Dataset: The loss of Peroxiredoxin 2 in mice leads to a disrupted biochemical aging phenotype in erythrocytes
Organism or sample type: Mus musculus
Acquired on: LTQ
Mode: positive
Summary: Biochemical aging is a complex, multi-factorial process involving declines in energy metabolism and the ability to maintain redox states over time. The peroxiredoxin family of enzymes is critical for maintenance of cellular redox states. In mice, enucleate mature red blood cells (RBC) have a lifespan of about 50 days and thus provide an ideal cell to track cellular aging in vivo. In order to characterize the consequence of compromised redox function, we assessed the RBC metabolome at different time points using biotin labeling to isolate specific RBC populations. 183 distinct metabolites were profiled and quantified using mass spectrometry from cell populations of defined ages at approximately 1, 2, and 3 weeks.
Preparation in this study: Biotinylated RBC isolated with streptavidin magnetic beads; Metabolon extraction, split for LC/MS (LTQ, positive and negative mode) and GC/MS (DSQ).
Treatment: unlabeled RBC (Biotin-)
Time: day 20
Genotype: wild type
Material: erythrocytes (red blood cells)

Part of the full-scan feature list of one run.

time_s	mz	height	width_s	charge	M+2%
359	984.7	3.5e4	3	-	-
359	730.5	2.3e4	4	-	-
360	495.9	5.2e4	3	-	-
360	819.9	5.0e4	3	-	-
360	496.7	4.7e4	2	-	-
360	294.3	2.8e4	3	-	-
360	523.4	2.7e4	3	-	-
360	524.3	2.4e4	3	-	-
360	526.3	1.8e4	2	-	-
360	754.2	1.3e4	3	-	-
360	666.9	6.4e3	3	-	-
360	416.4	4.6e4	5	-	-
360	794.5	4.4e4	3	-	-
360	495.2	4.0e4	4	-	-
360	834.5	3.6e4	3	-	-
360	840.3	3.3e4	2	-	-
360	835.2	3.1e4	6	-	-
360	405.3	3.1e4	3	-	-
360	529.8	2.7e4	2	-	-
360	721.9	2.5e4	1	-	-
360	529.1	2.1e4	4	-	-
360	875.5	1.5e4	6	-	-
360	746.8	1.2e4	3	-	-
360	577.4	6.3e3	5	-	-
361	800.2	4.6e4	2	-	-
361	817.7	3.8e4	3	-	-
361	749.7	1.7e4	3	-	-
361	740.6	7.2e3	3	-	-
361	744.4	4.4e4	5	-	-
361	757.5	2.9e4	3	-	-
361	822.3	2.1e4	4	-	-
361	832.6	1.7e4	5	-	-
361	546.6	1.3e4	4	-	-
361	527.8	1.2e4	3	-	-
361	451.4	1.1e4	2	-	-
361	481.9	9.2e3	4	-	-
361	494.7	2.7e4	3	-	-
361	500.3	7.6e3	3	-	-
361	461.2	6.3e3	3	-	-
362	512.2	6.0e4	2	1	-
362	511.2	1.6e4	5	-	-
362	781.8	1.0e4	2	-	-
362	905.6	9.5e3	3	-	-
362	241.3	9.3e3	4	-	-
362	767.5	8.8e3	3	-	-
363	370.3	1.1e4	7	-	-
363	364.5	2.7e4	4	-	-
363	844.0	2.7e4	2	-	-
363	387.5	1.5e4	4	-	-
363	822.6	1.2e4	4	-	-
363	376.1	1.0e4	3	-	-
363	722.6	1.0e4	4	-	-
363	450.5	9.1e3	3	-	-
364	130.2	4.1e4	8	-	-
364	685.0	1.6e4	5	-	-
364	301.4	1.5e4	5	-	-
364	903.5	1.4e4	2	-	-
364	672.5	1.1e4	4	-	-
364	878.4	1.1e4	3	-	-
364	683.8	1.0e4	2	-	-
364	133.1	2.5e4	4	-	-
364	776.4	2.0e4	6	-	-
364	983.7	1.7e4	2	-	-
364	854.3	1.2e4	4	-	-
364	664.5	1.0e4	5	-	-
364	705.4	7.5e3	3	-	-
364	309.4	7.0e3	3	-	-
364	745.4	2.8e4	4	-	-
364	216.2	1.5e4	2	-	-
364	143.1	1.2e4	7	-	-
364	134.2	1.1e4	6	-	-
364	344.6	1.0e4	2	-	-
364	850.6	9.4e3	4	-	-
364	639.9	8.5e3	2	-	-
364	504.4	7.8e3	2	-	-
365	835.5	4.0e4	6	-	-
365	794.3	3.0e4	4	-	-
365	209.0	2.4e4	3	-	-
365	748.6	2.0e4	7	-	-
365	405.2	1.8e4	5	-	-
365	361.2	1.6e4	5	-	-
365	459.4	1.5e4	8	-	-
365	275.2	1.2e4	4	-	-
365	927.4	9.6e3	2	-	-
365	310.2	6.2e3	3	-	-
365	725.5	2.1e4	4	-	-
365	775.5	1.9e4	6	-	-
365	489.4	1.7e4	3	-	-
365	366.0	1.5e4	3	-	-
365	145.2	1.3e4	6	-	-
365	543.3	1.2e4	2	-	-
365	467.4	1.2e4	5	-	-
365	889.5	1.1e4	3	-	-
365	880.2	8.5e3	4	-	-
365	137.2	6.5e3	4	-	-
366	834.4	4.0e4	3	-	-
366	829.3	3.7e4	5	-	-
366	826.2	3.7e4	3	-	-
366	820.9	3.1e4	5	-	-
366	781.5	3.1e4	3	1	-
